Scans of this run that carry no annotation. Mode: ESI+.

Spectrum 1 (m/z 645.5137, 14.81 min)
(84.044 25), (85.102 13), (177.113 7), (283.261 28), (283.295 2), (287.174 11), (368.237 4), (380.245 1), (510.118 7), (513.139 7), (556.820 9), (626.803 2), (645.518 100)

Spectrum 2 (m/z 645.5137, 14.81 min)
(57.072 16), (145.062 11), (335.149 19), (403.293 68), (404.294 22), (405.303 8), (510.093 8), (572.501 15), (600.457 17), (645.516 100)

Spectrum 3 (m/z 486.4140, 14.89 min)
(102.054 80), (281.801 28), (299.099 100), (328.803 43)

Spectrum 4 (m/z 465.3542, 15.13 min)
(89.061 4), (133.086 10), (220.105 9), (337.235 1), (407.388 1), (451.373 3), (465.354 100)

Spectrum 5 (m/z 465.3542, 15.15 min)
(81.070 64), (89.061 32), (152.427 5), (159.101 100)

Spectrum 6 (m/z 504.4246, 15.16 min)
(57.071 59), (81.071 100), (83.050 10), (165.125 31), (291.151 21), (294.218 11), (341.957 5)

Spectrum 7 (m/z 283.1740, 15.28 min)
(60.081 100), (110.905 45), (111.080 16), (152.054 28), (182.086 12), (227.163 53)

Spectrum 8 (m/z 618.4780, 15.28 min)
(73.065 59), (89.058 79), (131.070 100), (188.103 56), (278.191 25), (297.242 60), (429.162 44), (484.179 63), (509.187 35), (537.143 7), (583.285 39), (603.412 17)

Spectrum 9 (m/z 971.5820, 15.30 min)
(369.204 6), (650.300 1), (816.587 2), (948.464 5), (971.587 100)

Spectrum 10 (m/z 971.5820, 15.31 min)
(165.053 14), (166.058 20), (167.066 26), (386.201 18), (443.240 22), (465.313 12), (471.231 13), (501.239 12), (529.276 37), (621.334 19), (693.396 16), (694.406 20), (719.406 14), (971.589 100)

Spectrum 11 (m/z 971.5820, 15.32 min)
(443.241 3), (611.274 5), (611.317 1), (971.586 100)

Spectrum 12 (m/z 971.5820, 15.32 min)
(99.118 7), (226.180 4), (278.891 4), (385.894 2), (443.241 3), (457.251 3), (659.277 4), (677.398 2), (693.393 2), (719.400 2), (720.425 5), (748.717 3), (863.597 3), (971.587 100)

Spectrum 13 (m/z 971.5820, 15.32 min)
(299.161 10), (357.198 9), (373.200 18), (374.201 15), (391.727 12), (408.177 8), (411.143 8), (459.233 10), (489.240 15), (529.274 22), (693.405 14), (694.398 12), (695.408 12), (971.580 100)

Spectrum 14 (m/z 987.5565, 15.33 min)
(503.306 7), (712.495 14), (783.430 9), (892.567 26), (921.037 4), (956.974 4), (987.555 100)

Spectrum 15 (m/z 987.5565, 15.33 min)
(371.042 9), (431.246 14), (479.303 34), (515.255 4), (658.602 5), (689.867 3), (751.420 10), (757.404 12), (800.393 8), (987.565 100)

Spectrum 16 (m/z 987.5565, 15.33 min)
(80.948 100), (90.061 70), (151.040 50), (192.102 80), (329.237 22), (336.801 34), (363.099 9), (438.230 59), (560.304 22), (582.419 19), (591.344 23), (664.385 31)

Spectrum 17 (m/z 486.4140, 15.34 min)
(89.061 100), (161.098 83), (201.110 64), (220.976 88), (338.175 84), (361.307 20), (363.306 62), (394.067 34), (415.312 53), (441.204 93), (469.400 59)

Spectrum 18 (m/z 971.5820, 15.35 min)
(183.062 19), (245.081 3), (647.499 3), (693.085 24), (700.937 5), (915.533 7), (927.506 10), (971.590 100)

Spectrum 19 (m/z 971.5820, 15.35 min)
(109.099 14), (163.110 7), (365.231 6), (373.195 5), (459.889 2), (639.763 2), (669.115 3), (790.477 9), (971.582 100)

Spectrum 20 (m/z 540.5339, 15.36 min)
(89.059 17), (141.116 23), (184.105 2), (239.202 5), (284.261 3), (285.294 40), (477.429 27), (499.285 7), (525.396 10), (525.439 4), (540.539 100)

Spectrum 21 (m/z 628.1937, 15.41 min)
(115.076 25), (224.062 63), (225.058 24), (266.996 29), (268.998 23), (355.070 100), (356.070 51), (357.070 41), (371.101 99), (372.102 75), (373.098 50), (429.092 31), (431.086 31), (447.123 28)

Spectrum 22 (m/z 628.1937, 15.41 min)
(73.047 100), (87.044 12), (137.046 7), (150.049 10), (207.034 23), (223.063 31), (224.065 14), (267.000 51), (281.053 35), (283.046 25), (341.024 6), (355.069 46), (356.070 15), (610.537 8)

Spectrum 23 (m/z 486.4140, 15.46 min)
(71.087 42), (87.044 28), (89.062 21), (121.102 100), (185.119 39), (186.121 66), (440.285 21), (444.184 80)

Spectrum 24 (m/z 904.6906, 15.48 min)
(89.060 100), (117.091 47), (133.087 34), (153.168 41), (177.112 64), (180.133 48), (239.146 8), (461.381 46), (802.762 19)

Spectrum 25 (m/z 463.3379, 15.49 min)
(71.086 40), (89.061 100), (127.150 34), (177.113 85), (207.093 7), (351.223 36), (448.295 66)

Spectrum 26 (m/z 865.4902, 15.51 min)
(109.063 10), (129.128 23), (140.141 5), (702.528 5), (773.464 2), (820.966 7), (865.489 100)

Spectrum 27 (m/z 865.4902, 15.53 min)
(107.088 3), (547.299 11), (558.377 4), (728.513 12), (776.900 4), (783.281 3), (865.491 100)

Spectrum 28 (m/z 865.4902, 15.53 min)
(57.071 23), (95.051 14), (101.095 30), (133.084 41), (277.212 16), (395.235 10), (415.139 21), (504.347 13), (729.498 17), (775.488 15), (776.507 11), (777.506 15), (819.482 44), (865.488 100)

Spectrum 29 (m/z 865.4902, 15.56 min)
(89.062 30), (215.129 12), (232.130 30), (409.220 16), (659.867 11), (674.490 2), (775.491 7), (775.883 14), (820.853 2), (821.423 3), (823.343 17), (865.492 100)

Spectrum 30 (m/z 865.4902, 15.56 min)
(97.067 27), (132.037 28), (162.136 23), (165.131 15), (177.162 48), (184.076 43), (423.129 22), (653.475 18), (683.481 31), (684.481 17), (774.230 23), (775.494 100), (819.488 42), (865.486 96)

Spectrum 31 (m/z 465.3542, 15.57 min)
(89.059 100), (99.043 5), (196.076 15), (206.896 10), (227.066 43), (276.243 4), (304.953 38), (339.115 13), (346.009 15), (409.123 23), (465.351 88)

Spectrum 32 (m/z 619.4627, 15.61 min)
(70.063 100), (103.039 40), (285.268 69), (313.239 33), (355.300 26), (376.694 72), (603.462 18)

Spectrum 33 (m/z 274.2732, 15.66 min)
(102.091 51), (106.085 28), (133.905 3), (158.095 6), (174.130 15), (199.144 41), (215.133 17), (274.276 100)

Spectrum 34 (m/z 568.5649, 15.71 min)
(71.085 13), (89.058 12), (284.295 22), (291.086 15), (296.296 3), (318.160 13), (370.187 6), (371.223 11), (383.244 18), (463.323 2), (487.451 3), (537.265 4), (551.453 10), (568.571 100)

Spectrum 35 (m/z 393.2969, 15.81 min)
(150.026 35), (276.043 23), (281.165 19), (335.301 36), (347.163 13), (393.297 100)

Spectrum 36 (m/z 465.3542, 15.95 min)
(155.099 18), (311.085 11), (353.229 13), (355.085 5), (465.356 100)

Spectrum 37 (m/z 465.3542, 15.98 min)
(67.015 12), (89.060 11), (107.045 7), (133.085 19), (177.109 18), (191.091 25), (224.224 3), (307.221 13), (353.234 7), (438.195 27), (465.351 100)

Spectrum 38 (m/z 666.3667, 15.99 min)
(509.186 5), (565.249 12), (566.250 7), (621.311 100), (622.316 35), (623.314 8), (666.370 16)

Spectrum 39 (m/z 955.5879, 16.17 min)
(553.241 1), (910.503 4), (955.589 100)

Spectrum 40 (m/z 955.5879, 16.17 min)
(64.982 1), (203.162 8), (327.110 1), (369.204 3), (429.226 1), (628.082 1), (671.307 3), (677.396 4), (678.405 2), (703.423 2), (807.598 6), (859.534 5), (900.546 1), (955.590 100)

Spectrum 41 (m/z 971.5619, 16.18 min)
(459.216 14), (686.493 1), (965.243 4), (971.565 100)

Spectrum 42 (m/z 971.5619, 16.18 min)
(187.114 16), (710.864 3), (774.568 3), (916.530 4), (971.561 100)

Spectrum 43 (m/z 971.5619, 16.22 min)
(830.175 100)

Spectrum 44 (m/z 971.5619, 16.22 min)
(70.075 34), (171.081 21), (405.232 38), (671.475 43), (803.406 29), (815.148 13), (829.497 61), (916.516 43), (964.541 100)

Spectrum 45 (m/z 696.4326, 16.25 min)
(89.061 28), (133.088 93), (354.217 51), (370.212 62), (398.219 100), (536.968 37), (584.476 36), (599.269 35), (608.487 76), (638.423 25), (639.674 43), (679.417 26), (680.414 53), (696.438 47)

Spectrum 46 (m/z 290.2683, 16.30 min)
(190.126 100), (218.127 42), (232.115 57), (242.246 54), (290.271 65)

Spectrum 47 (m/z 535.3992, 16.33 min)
(57.071 85), (69.070 30), (73.066 26), (133.085 72), (177.109 53), (221.135 43), (271.237 33), (281.294 100), (310.191 36), (353.321 15), (413.330 16), (456.383 20), (476.369 22), (535.393 49)

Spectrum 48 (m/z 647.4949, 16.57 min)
(89.058 7), (111.118 9), (184.071 12), (251.125 6), (254.220 10), (295.693 9), (475.148 8), (511.164 4), (515.424 16), (525.292 4), (563.788 10), (569.318 4), (586.389 13), (647.498 100)

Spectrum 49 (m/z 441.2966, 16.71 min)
(79.055 30), (86.097 30), (89.060 100), (146.119 30), (147.065 69)

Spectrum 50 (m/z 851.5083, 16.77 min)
(603.536 5), (728.609 1), (761.511 5), (762.510 4), (805.523 3), (835.562 5), (851.510 100)

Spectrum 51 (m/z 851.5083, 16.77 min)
(88.976 15), (364.809 8), (489.383 5), (556.473 6), (671.524 7), (761.519 46), (762.115 6), (805.729 17), (806.509 16), (851.509 100)

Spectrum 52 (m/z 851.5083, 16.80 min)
(109.065 27), (269.045 21), (362.756 13), (472.263 17), (553.259 52), (669.502 34), (671.528 35), (714.496 6), (761.517 39), (762.514 66), (806.514 40), (807.507 27), (809.344 11), (851.512 100)

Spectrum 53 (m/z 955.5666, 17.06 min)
(367.196 1), (636.602 7), (733.692 6), (737.706 1), (910.468 1), (953.976 1), (955.569 100)

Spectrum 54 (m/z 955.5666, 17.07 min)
(184.071 5), (955.564 100)

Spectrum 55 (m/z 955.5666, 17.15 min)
(955.564 100), (955.747 5), (955.924 5), (956.047 10)

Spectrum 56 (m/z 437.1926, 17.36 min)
(297.880 4), (377.297 4), (419.339 4), (437.197 100)

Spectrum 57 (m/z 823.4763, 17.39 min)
(393.213 16), (397.329 12), (734.703 3), (755.904 8), (763.499 7), (779.928 27), (823.474 100)

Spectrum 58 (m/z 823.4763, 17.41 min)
(151.113 16), (363.958 10), (401.189 8), (779.510 2), (823.478 100)

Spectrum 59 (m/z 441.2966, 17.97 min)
(119.084 27), (205.104 18), (251.125 42), (300.088 17), (387.123 29), (388.319 12), (407.002 32), (441.291 100)

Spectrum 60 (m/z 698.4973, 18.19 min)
(81.069 7), (90.064 8), (119.084 100), (120.088 9), (121.091 12), (149.023 9), (185.093 8), (368.283 10), (385.296 12), (386.301 11), (520.369 17), (653.436 87), (654.442 21), (698.496 26)

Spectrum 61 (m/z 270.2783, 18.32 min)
(57.033 36), (213.140 8), (227.153 29), (242.069 33), (255.135 34), (258.148 27), (270.281 100)

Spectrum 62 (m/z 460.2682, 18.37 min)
(119.085 100), (120.087 6), (129.052 6), (135.081 10), (147.065 7), (148.066 4), (177.113 8), (281.137 12), (283.142 4), (363.305 6), (415.210 7), (416.210 12)

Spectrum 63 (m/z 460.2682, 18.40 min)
(111.043 6), (119.084 100), (129.053 10), (135.078 14), (281.139 5), (415.210 10)

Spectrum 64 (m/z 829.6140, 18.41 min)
(362.929 1), (531.365 3), (539.378 13), (744.282 6), (783.625 1), (786.562 1), (814.530 7), (823.525 15), (823.582 2), (829.613 100)

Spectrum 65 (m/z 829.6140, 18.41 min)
(133.083 15), (257.116 4), (321.252 15), (492.378 2), (531.360 16), (534.166 3), (549.251 3), (657.506 27), (659.509 2), (710.544 8), (829.613 100)

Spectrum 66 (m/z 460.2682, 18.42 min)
(119.084 100), (120.088 7), (133.085 5), (135.078 12), (415.214 13), (416.216 5)

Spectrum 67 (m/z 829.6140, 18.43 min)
(140.066 2), (141.166 2), (173.094 1), (265.163 9), (363.066 8), (657.497 9), (829.613 100)

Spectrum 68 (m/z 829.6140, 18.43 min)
(195.097 6), (229.142 1), (321.236 4), (531.366 11), (532.126 2), (532.370 11), (533.367 7), (534.375 3), (600.546 4), (657.495 2), (658.507 5), (658.636 1), (697.653 3), (829.612 100)

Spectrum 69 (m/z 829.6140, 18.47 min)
(459.147 4), (485.298 15), (531.351 7), (533.372 4), (657.506 4), (715.504 6), (829.616 100)

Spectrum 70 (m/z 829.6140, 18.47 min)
(321.240 26), (349.210 18), (511.192 7), (531.368 27), (532.373 12), (539.487 5), (541.330 7), (657.504 13), (658.507 8), (658.556 3), (658.592 6), (829.613 100)

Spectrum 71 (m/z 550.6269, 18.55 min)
(58.074 5), (89.059 8), (283.260 2), (349.181 8), (505.211 4), (508.413 4), (550.622 100)

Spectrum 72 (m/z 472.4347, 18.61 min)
(89.060 61), (195.173 58), (322.225 7), (337.307 100), (410.240 80)

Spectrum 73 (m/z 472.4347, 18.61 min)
(64.976 93), (93.070 87), (95.086 79), (135.102 92), (331.088 100)

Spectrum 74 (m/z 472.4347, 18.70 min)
(89.060 63), (105.081 100), (133.083 95), (281.050 7), (459.534 21)

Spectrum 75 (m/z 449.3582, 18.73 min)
(67.014 8), (212.198 12), (364.153 16), (391.168 5), (434.288 11), (449.357 100)

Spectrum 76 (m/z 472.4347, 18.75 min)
(133.087 100), (177.111 25), (221.141 75), (327.197 49), (336.325 22), (346.781 81), (370.291 26), (416.197 9), (456.272 5)

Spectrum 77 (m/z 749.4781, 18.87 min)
(55.053 65), (89.055 53), (129.072 11), (134.090 10), (175.096 28), (296.230 16), (363.212 34), (612.476 9), (657.466 41), (703.471 78), (704.019 7), (704.473 54), (715.416 41), (749.477 100)

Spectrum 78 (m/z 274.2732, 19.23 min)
(68.093 6), (144.105 7), (190.921 57), (193.105 19), (233.162 16), (274.271 100)

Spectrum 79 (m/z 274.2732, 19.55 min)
(70.064 35), (71.086 51), (87.044 20), (132.947 38), (215.123 46), (274.276 100)

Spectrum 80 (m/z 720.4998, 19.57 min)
(177.215 8), (623.388 3), (674.491 46), (675.493 8), (676.503 15), (679.446 17), (720.498 100)

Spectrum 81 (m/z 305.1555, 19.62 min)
(70.064 31), (119.087 4), (206.128 14), (221.114 23), (305.157 100)

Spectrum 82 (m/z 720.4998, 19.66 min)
(59.048 31), (167.062 6), (347.157 7), (458.351 19), (511.271 6), (608.521 14), (628.492 100), (629.495 58), (630.495 27), (674.282 9), (674.505 13), (674.833 9), (675.497 21), (676.025 9)

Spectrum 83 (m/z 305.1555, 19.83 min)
(57.070 30), (124.120 100), (124.141 7), (135.114 33), (139.089 22), (180.099 82), (180.146 5), (244.096 19), (305.154 66)

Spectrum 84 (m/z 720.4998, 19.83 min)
(88.048 8), (115.110 13), (257.255 6), (309.187 15), (529.021 5), (556.211 4), (557.064 4), (674.495 23), (676.499 22), (677.516 4), (720.499 100)

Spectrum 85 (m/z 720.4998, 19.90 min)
(71.085 93), (115.110 100), (115.138 4), (354.221 17), (481.147 20), (620.296 29), (628.487 51), (632.485 34), (664.321 40), (674.484 34), (677.335 20), (704.560 6), (720.501 90)

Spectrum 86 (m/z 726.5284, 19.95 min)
(85.092 21), (89.058 37), (119.084 100), (120.087 22), (207.208 39), (267.267 29), (412.297 13), (413.326 76), (414.336 20), (422.258 39), (529.386 44), (547.397 20), (681.470 46), (726.525 16)

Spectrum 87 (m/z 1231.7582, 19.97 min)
(1231.761 100), (1231.933 1)

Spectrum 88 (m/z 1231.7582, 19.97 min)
(179.103 26), (701.412 7), (721.274 13), (924.561 7), (1215.583 5), (1231.759 100)

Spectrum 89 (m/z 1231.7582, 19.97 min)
(131.072 8), (299.197 7), (369.201 7), (473.249 7), (631.408 4), (693.346 3), (790.463 9), (883.445 3), (898.521 6), (954.557 3), (1010.597 8), (1010.665 4), (1215.951 2), (1231.760 100)

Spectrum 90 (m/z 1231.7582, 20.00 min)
(133.533 6), (429.227 3), (1231.763 100)

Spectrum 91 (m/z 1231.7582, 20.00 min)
(614.378 2), (790.444 3), (953.533 5), (1231.758 100)

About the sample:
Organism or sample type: Tolypocladium inflatum
Instrument: 6545 Q-TOF LC/MS
Preparation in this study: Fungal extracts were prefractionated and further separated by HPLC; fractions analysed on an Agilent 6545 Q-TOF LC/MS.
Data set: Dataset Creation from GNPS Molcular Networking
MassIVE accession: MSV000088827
